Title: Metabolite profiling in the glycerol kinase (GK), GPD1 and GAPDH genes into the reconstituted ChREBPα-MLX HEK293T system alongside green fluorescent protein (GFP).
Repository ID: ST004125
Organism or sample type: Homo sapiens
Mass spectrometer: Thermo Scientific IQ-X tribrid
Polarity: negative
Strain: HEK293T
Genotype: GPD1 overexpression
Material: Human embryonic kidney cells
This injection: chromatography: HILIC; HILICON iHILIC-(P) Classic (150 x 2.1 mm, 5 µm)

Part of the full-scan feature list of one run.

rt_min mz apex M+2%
6.48 129.019 9.2e4 -
6.48 288.120 8.7e4 -
6.48 236.056 8.6e4 -
6.48 201.077 7.9e4 -
6.48 255.996 7.9e4 -
6.48 213.088 7.0e4 -
6.48 275.071 6.6e4 -
6.48 215.056 6.5e4 -
6.48 202.083 6.3e4 -
6.48 261.109 6.3e4 -
6.48 100.040 6.2e4 -
6.48 217.072 6.0e4 -
6.48 84.045 5.6e4 -
6.48 318.976 5.3e4 -
6.48 203.092 5.2e4 -
6.48 189.077 4.8e4 -
6.48 84.009 4.7e4 -
6.48 332.092 4.5e4 -
6.48 206.050 4.3e4 -
6.48 120.012 3.8e4 -
6.48 263.070 3.8e4 -
6.48 141.056 3.8e4 -
6.48 247.082 3.7e4 -
6.48 277.086 3.6e4 -
6.48 219.087 3.4e4 -
6.48 253.046 3.4e4 -
6.48 289.069 3.4e4 -
6.48 185.045 3.4e4 -
6.48 123.056 3.3e4 -
6.48 170.082 3.3e4 -
6.48 293.081 3.3e4 -
6.48 233.103 3.3e4 -
6.48 186.113 3.2e4 -
6.48 115.004 3.0e4 -
6.48 250.039 2.9e4 -
6.48 188.093 2.9e4 -
6.48 229.072 2.9e4 -
6.48 113.036 2.8e4 -
6.48 230.103 2.8e4 -
6.48 170.997 2.7e4 -
6.48 199.061 2.7e4 -
6.48 171.066 2.7e4 -
6.48 302.135 2.7e4 -
6.48 275.054 2.6e4 -
6.48 259.082 2.6e4 -
6.48 304.062 2.4e4 -
6.48 184.061 2.3e4 -
6.48 132.900 2.3e4 -
6.48 192.034 2.2e4 -
6.48 289.104 2.2e4 -
6.48 342.131 2.0e4 -
6.48 137.892 2.0e4 -
6.48 287.034 1.9e4 -
6.48 155.071 1.9e4 -
6.48 145.025 1.9e4 -
6.48 285.120 1.8e4 -
6.48 126.056 1.8e4 -
6.48 187.072 1.8e4 -
6.48 131.071 1.7e4 -
6.48 277.104 1.7e4 -
6.48 100.004 1.7e4 -
6.48 327.181 1.7e4 -
6.48 141.031 1.7e4 -
6.48 160.007 1.6e4 -
6.48 113.061 1.6e4 -
6.48 185.082 1.5e4 -
6.48 267.072 1.4e4 -
6.50 196.074 2.4e5 -
6.50 157.062 1.5e5 -
6.50 187.109 1.3e5 -
6.50 163.040 1.3e5 -
6.50 98.025 7.8e4 -
6.50 198.071 7.1e4 -
6.50 191.067 5.8e4 -
6.50 188.545 4.5e4 -
6.50 141.980 4.2e4 -
6.50 238.025 3.8e4 -
6.50 182.071 3.5e4 -
6.50 273.120 2.8e4 -
6.50 383.122 2.1e4 -
6.53 341.172 1.5e5 -
6.53 369.121 6.1e4 -
6.53 325.094 5.5e4 -
6.53 259.105 2.8e4 -
6.53 324.098 1.7e4 -
6.58 131.046 2.4e5 -
6.58 222.098 2.1e5 -
6.58 74.025 2.0e5 -
6.58 75.009 1.8e5 -
6.58 159.066 1.4e5 15
6.58 164.071 1.4e5 -
6.58 228.051 1.4e5 -
6.58 73.029 1.2e5 -
6.58 116.959 1.1e5 -
6.58 129.019 1.0e5 -
6.58 71.014 9.9e4 -
6.58 114.902 9.7e4 -
6.58 126.905 9.3e4 -
6.58 95.980 9.0e4 -
6.58 398.099 7.7e4 -
6.58 211.084 7.0e4 -
6.58 85.004 6.9e4 -
6.58 248.973 6.4e4 -
6.58 271.103 5.2e4 -
6.58 83.014 5.2e4 -
6.58 103.040 5.1e4 -
6.58 219.027 5.0e4 -
6.58 203.104 5.0e4 -
6.58 285.045 5.0e4 -
6.58 160.098 4.8e4 -
6.58 163.061 4.6e4 -
6.58 91.040 4.3e4 -
6.58 99.009 4.2e4 -
6.58 270.812 4.2e4 -
6.58 82.030 4.1e4 -
6.58 148.044 4.1e4 -
6.58 131.091 3.5e4 -
6.58 116.899 3.5e4 -
6.58 250.130 3.1e4 -
6.58 273.983 2.6e4 -
6.58 110.025 2.5e4 -
6.58 159.030 2.4e4 -
6.58 118.897 2.3e4 -
6.58 151.061 2.2e4 -
6.58 77.969 2.0e4 -
6.58 141.019 1.9e4 -
6.58 115.076 1.5e4 -
6.58 139.051 1.5e4 -
6.58 708.294 1.4e4 -
6.58 284.049 1.4e4 -
6.60 130.051 1.8e5 -
6.60 261.055 1.3e5 -
6.60 164.039 6.4e4 -
6.60 111.009 6.0e4 -
6.60 279.089 1.9e4 -
6.60 206.103 1.7e4 -
6.60 132.066 1.5e4 -
6.63 250.093 1.3e5 -
6.63 369.084 2.0e4 -
6.63 393.080 1.9e4 -
6.63 218.078 1.4e4 -
6.65 216.051 2.2e5 -
6.65 290.088 2.0e5 -
6.65 617.204 1.2e5 -
6.65 191.020 6.1e4 -
6.65 354.109 6.0e4 -
6.65 170.046 5.8e4 -
6.65 145.050 5.7e4 -
6.65 470.168 4.5e4 -
6.65 172.061 3.8e4 -
6.65 127.040 3.3e4 -
6.65 236.077 2.6e4 -
6.65 366.121 2.5e4 -
6.65 156.066 2.3e4 -
6.65 346.054 1.9e4 -
6.65 181.062 1.7e4 -
6.65 280.997 1.6e4 -
6.65 236.114 1.5e4 -
6.65 179.035 1.5e4 -
6.65 98.061 1.5e4 -
6.68 370.140 2.3e5 -
6.68 498.163 8.9e4 -
6.68 140.072 8.9e4 -
6.68 445.157 5.9e4 -
6.68 143.071 4.8e4 -
6.68 140.996 4.4e4 -
6.68 144.103 4.3e4 -
6.68 135.045 2.9e4 -
6.68 233.066 2.7e4 -
6.68 497.167 2.4e4 -
6.68 99.045 1.6e4 -
6.68 696.143 1.6e4 -
6.68 584.043 1.5e4 -
6.70 320.092 1.5e5 -
6.70 321.049 1.1e5 -
6.70 230.013 6.4e4 -
6.70 202.083 6.3e4 -
6.70 235.021 5.3e4 -
6.70 157.014 4.6e4 -
6.70 369.121 4.3e4 -
6.70 201.040 3.9e4 -
6.70 251.070 3.2e4 -
6.70 112.017 2.8e4 -
6.70 399.131 2.7e4 -
6.70 116.900 1.8e4 -
6.73 253.093 1.1e5 -
6.73 166.054 6.9e4 -
6.73 234.044 6.8e4 -
6.73 200.056 5.1e4 -
6.73 369.098 4.3e4 -
6.73 217.083 3.9e4 -
6.73 248.023 3.7e4 -
6.73 199.072 3.7e4 -
6.73 191.056 3.3e4 -
6.73 174.023 2.6e4 -
6.73 140.035 2.0e4 -
6.73 244.067 1.9e4 -
6.73 417.108 1.9e4 -
6.73 243.098 1.7e4 -
6.73 429.142 1.5e4 -
6.75 161.057 1.8e5 -
6.75 175.061 1.7e5 -
6.75 194.906 6.4e4 -
6.75 289.069 5.5e4 -
6.75 172.958 4.8e4 -
6.75 116.928 4.0e4 -
6.75 100.985 3.3e4 -
6.75 187.042 2.8e4 -
6.75 374.085 2.7e4 -
6.75 291.066 2.0e4 -
6.75 259.093 1.9e4 -
6.75 210.931 1.8e4 -
6.75 232.924 1.8e4 -
6.75 247.040 1.7e4 -
6.78 173.093 2.3e5 -
6.78 208.934 5.0e4 -
6.78 330.061 1.9e4 -
6.78 358.125 1.8e4 -
6.78 327.087 1.5e4 -
6.80 161.045 1.9e5 -
6.80 282.065 1.7e5 4
6.80 267.065 1.5e5 3
6.80 275.054 6.4e4 -
6.80 223.025 4.2e4 -
6.80 117.056 3.2e4 -
6.80 194.046 2.7e4 -
6.80 170.997 2.4e4 -
6.80 162.023 2.1e4 -
6.80 277.051 2.1e4 -
6.80 193.035 1.7e4 -
6.80 205.035 1.6e4 -
6.83 275.088 9.0e4 -
6.83 203.056 7.9e4 -
6.83 265.148 6.3e4 -
6.83 129.019 6.3e4 -
6.83 206.049 5.8e4 -
6.83 281.081 5.7e4 -
6.83 264.054 5.3e4 -
6.83 399.095 4.9e4 -
6.83 229.083 3.9e4 -
6.83 214.072 3.3e4 -
6.83 443.121 2.5e4 -
6.83 299.024 2.5e4 -
6.83 253.056 2.0e4 -
6.83 377.002 1.9e4 -
6.83 115.051 1.7e4 -
6.85 382.104 1.4e5 -
6.85 187.072 3.6e4 -
6.88 304.071 6.2e4 -
6.88 407.080 4.7e4 -
6.88 258.062 3.3e4 -
6.91 101.024 1.3e5 -
6.91 572.080 3.8e4 -
6.91 335.095 2.0e4 -
6.93 125.007 1.9e5 -
6.93 307.060 1.0e5 -
6.93 537.007 5.4e4 21
6.93 106.981 4.9e4 -
6.93 999.109 3.9e4 -
6.93 81.953 3.8e4 -
6.93 503.112 3.6e4 -
6.93 196.028 3.4e4 -
6.93 245.078 3.2e4 -
6.93 263.070 2.4e4 -
6.93 418.096 2.1e4 -
6.93 374.037 1.8e4 -
6.93 111.947 1.8e4 -
6.93 787.036 1.8e4 -
6.93 124.373 1.7e4 -
6.93 503.044 1.7e4 -
6.93 123.642 1.5e4 -
6.96 286.978 1.3e5 14
6.96 378.097 5.5e4 -
6.96 241.012 5.5e4 -
6.96 364.092 4.1e4 -
6.96 771.062 4.0e4 -
6.96 646.048 3.9e4 -
6.96 662.021 1.5e4 -
6.98 521.033 1.2e5 -
6.98 164.000 1.1e5 -
6.98 124.003 1.1e5 -
6.98 265.047 9.9e4 -
6.98 140.033 8.2e4 -
6.98 125.004 7.4e4 -
6.98 558.989 1.6e4 -
7.00 306.100 2.2e5 -
7.00 72.009 1.9e5 -
7.00 245.095 1.2e5 21
7.00 305.104 5.7e4 -
7.00 324.087 3.1e4 -
7.00 244.098 2.7e4 -
7.00 431.091 2.5e4 -
7.00 250.039 1.5e4 -
7.03 322.095 2.0e5 -
7.03 382.104 1.5e5 -
7.03 267.065 1.1e5 -
7.03 129.019 8.6e4 -
7.03 159.030 7.0e4 -
7.03 399.095 5.6e4 -
7.03 321.098 5.3e4 -
7.03 202.036 3.2e4 -
7.03 188.056 2.8e4 -
7.03 299.024 2.7e4 -
7.03 281.021 2.2e4 -
7.03 443.121 1.8e4 -
7.03 156.007 1.7e4 -
7.03 160.044 1.5e4 -
7.05 160.061 4.2e4 -
7.05 297.076 3.5e4 -
7.05 508.128 3.3e4 -
7.05 280.104 3.0e4 -
7.05 119.976 2.1e4 -
7.05 413.110 2.0e4 -
7.05 155.976 1.9e4 -
7.05 100.933 1.9e4 -
7.08 383.114 8.4e4 9
7.08 427.126 5.6e4 -
7.08 194.049 5.2e4 -
7.08 250.093 4.2e4 -
7.08 145.014 4.0e4 -
7.08 232.082 3.2e4 -
7.08 287.037 3.1e4 -
7.08 186.088 2.7e4 -
7.08 275.065 2.4e4 -
7.08 328.125 2.0e4 -
7.08 209.066 1.7e4 -
7.10 334.071 1.6e5 -
7.10 397.116 1.1e5 -
7.10 245.043 9.4e4 35
7.10 185.057 8.5e4 -
7.10 243.027 7.8e4 -
7.10 220.028 7.1e4 -
7.10 188.068 6.4e4 -
7.10 202.018 6.1e4 -
7.10 204.033 4.1e4 -
7.10 189.040 4.0e4 -
7.10 193.035 3.2e4 -
7.10 120.012 3.1e4 -
7.10 158.046 3.1e4 -
7.10 396.119 2.9e4 -
7.10 218.067 2.6e4 -
7.10 186.041 1.7e4 -
7.13 200.056 1.5e5 -
7.13 376.136 2.4e4 -
7.13 242.052 1.9e4 -
7.13 341.219 1.5e4 -
7.15 175.061 9.3e4 -
7.15 283.030 4.2e4 -
7.15 194.906 3.5e4 -
7.15 208.934 2.4e4 -
7.15 436.113 2.4e4 -
7.15 399.131 1.9e4 -
7.15 209.012 1.7e4 -
7.15 293.010 1.6e4 -
7.15 217.072 1.5e4 -
7.18 267.072 1.4e5 -
7.18 547.169 1.3e5 -
7.18 237.055 1.3e5 -
7.18 403.555 8.4e4 -
7.18 145.062 7.4e4 -
7.18 305.064 7.1e4 -
7.18 808.118 6.2e4 -
7.18 432.129 6.0e4 -
7.18 347.075 5.3e4 -
7.18 278.981 4.6e4 -
7.18 311.099 4.5e4 -
7.18 166.054 4.3e4 -
7.18 361.007 4.3e4 -
7.18 269.088 3.7e4 -
7.18 228.064 3.2e4 -
7.18 96.977 3.1e4 -
7.18 546.172 2.9e4 -
7.18 263.070 2.7e4 -
7.18 324.123 2.6e4 -
7.18 215.045 2.4e4 -
7.18 499.147 2.2e4 -
7.18 222.062 2.0e4 -
7.18 215.043 2.0e4 -
7.18 201.040 2.0e4 -
7.18 445.082 2.0e4 -
7.18 330.130 1.8e4 -
7.18 349.072 1.8e4 -
7.18 277.033 1.5e4 -
7.18 158.028 1.4e4 -
7.20 202.072 1.7e5 -
7.20 71.014 1.6e5 -
7.20 259.057 1.4e5 5
7.20 85.029 9.0e4 -
7.20 217.083 8.8e4 -
7.20 495.164 7.8e4 -
7.20 95.014 4.1e4 -
7.20 180.088 3.4e4 -
7.20 125.024 2.6e4 -
7.20 181.014 2.6e4 -
7.20 189.088 2.5e4 -
7.20 555.155 2.3e4 -
7.20 243.098 2.3e4 -
7.20 494.167 2.1e4 -
7.20 286.104 2.1e4 -
7.20 114.060 2.0e4 -
